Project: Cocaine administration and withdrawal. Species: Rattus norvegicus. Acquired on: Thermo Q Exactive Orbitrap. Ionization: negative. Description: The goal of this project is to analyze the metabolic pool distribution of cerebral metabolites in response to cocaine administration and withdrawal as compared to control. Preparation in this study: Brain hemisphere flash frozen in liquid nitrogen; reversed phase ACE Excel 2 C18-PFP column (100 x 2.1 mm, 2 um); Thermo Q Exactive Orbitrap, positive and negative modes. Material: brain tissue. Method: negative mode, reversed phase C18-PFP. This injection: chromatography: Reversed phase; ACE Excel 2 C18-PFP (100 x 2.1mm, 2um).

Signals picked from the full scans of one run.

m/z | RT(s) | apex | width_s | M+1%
444.2 | 267 | 7.5e4 | 2 | 30
471.3 | 271 | 1.0e5 | 2 | 32
493.3 | 271 | 4.1e4 | 2 | 27
333.3 | 272 | 1.4e5 | 2 | 24
157.1 | 276 | 6.2e4 | 2 | -
335.2 | 277 | 1.0e5 | 2 | 24
239.2 | 278 | 4.3e4 | 2 | 13
293.2 | 279 | 5.5e5 | 2 | 20
376.9 | 279 | 5.6e4 | 2 | 28
311.3 | 280 | 7.9e5 | 2 | 18
333.2 | 280 | 7.0e4 | 2 | 25
155.2 | 280 | 6.3e4 | 2 | -
243.2 | 281 | 1.3e5 | 2 | 13
305.1 | 282 | 7.6e4 | 2 | 16
335.2 | 283 | 4.2e4 | 2 | 25
422.3 | 284 | 6.3e4 | 2 | 32
380.0 | 288 | 1.1e5 | 2 | 28
382.0 | 289 | 6.5e4 | 2 | 24
422.2 | 289 | 1.4e5 | 2 | 27
313.3 | 292 | 2.7e5 | 2 | 19
277.2 | 292 | 6.9e4 | 2 | 16
361.3 | 293 | 6.9e4 | 2 | 24
397.3 | 294 | 4.4e4 | 2 | -
190.2 | 294 | 6.7e6 | 2 | 10
189.3 | 294 | 1.3e6 | 2 | -
381.2 | 294 | 3.9e4 | 3 | 25
241.2 | 295 | 3.6e5 | 3 | 15
188.3 | 295 | 1.6e5 | 2 | -
215.1 | 295 | 6.7e4 | 2 | 21
171.1 | 296 | 5.8e4 | 2 | 12
376.3 | 296 | 4.0e4 | 2 | 27
422.3 | 297 | 1.3e5 | 2 | 25
497.2 | 299 | 4.7e4 | 3 | 28
514.4 | 300 | 1.4e5 | 2 | 31
422.3 | 300 | 5.6e4 | 2 | -
241.2 | 300 | 2.9e5 | 2 | 16
243.2 | 300 | 1.8e5 | 2 | 19
407.3 | 301 | 6.5e5 | 2 | 26
491.0 | 301 | 9.8e4 | 2 | 30
837.5 | 301 | 9.7e4 | 3 | 50
